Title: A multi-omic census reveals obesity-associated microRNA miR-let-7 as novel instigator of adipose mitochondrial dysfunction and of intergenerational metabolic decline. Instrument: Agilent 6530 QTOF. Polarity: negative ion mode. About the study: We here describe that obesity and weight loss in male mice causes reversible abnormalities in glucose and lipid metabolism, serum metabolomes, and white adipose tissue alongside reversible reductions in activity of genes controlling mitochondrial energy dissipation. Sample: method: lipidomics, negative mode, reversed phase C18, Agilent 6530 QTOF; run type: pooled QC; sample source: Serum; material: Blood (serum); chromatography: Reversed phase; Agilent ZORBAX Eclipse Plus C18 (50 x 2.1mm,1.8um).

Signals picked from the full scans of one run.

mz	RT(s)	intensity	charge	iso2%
248.959	316	1.3e3	-	-
283.031	316	1.0e3	-	-
113.072	316	9.3e2	-	-
1004.580	316	1.5e3	1	-
902.597	316	1.0e3	-	-
957.966	317	1.2e3	-	-
1034.333	317	9.2e2	-	-
352.212	317	9.2e2	-	-
269.246	318	9.2e2	-	-
594.509	318	1.2e3	-	-
915.591	318	9.8e2	-	-
447.344	318	1.3e3	1	-
828.573	318	9.1e2	-	-
744.592	318	1.0e3	-	-
655.529	319	1.7e3	1	-
926.598	319	1.7e3	-	-
277.184	319	1.2e3	-	-
374.992	319	9.2e2	-	-
1626.159	319	1.2e3	-	-
872.599	319	9.4e2	-	-
790.555	319	1.2e3	-	-
300.009	319	9.3e2	-	-
874.577	320	2.0e3	-	-
973.597	321	1.1e3	-	-
239.093	321	1.6e3	-	-
875.577	321	1.1e3	1	-
867.826	322	1.5e3	-	-
577.446	322	1.1e3	-	-
920.566	322	1.1e3	1	-
489.277	322	9.5e2	-	-
972.594	322	2.0e3	-	-
732.495	322	1.8e3	1	-
197.050	322	1.1e3	-	-
896.571	323	1.5e3	-	-
248.960	323	1.1e3	-	-
269.243	323	9.1e2	-	-
615.538	323	2.0e3	-	-
227.201	323	9.9e2	-	-
375.181	323	9.6e2	-	-
224.023	323	9.1e2	-	-
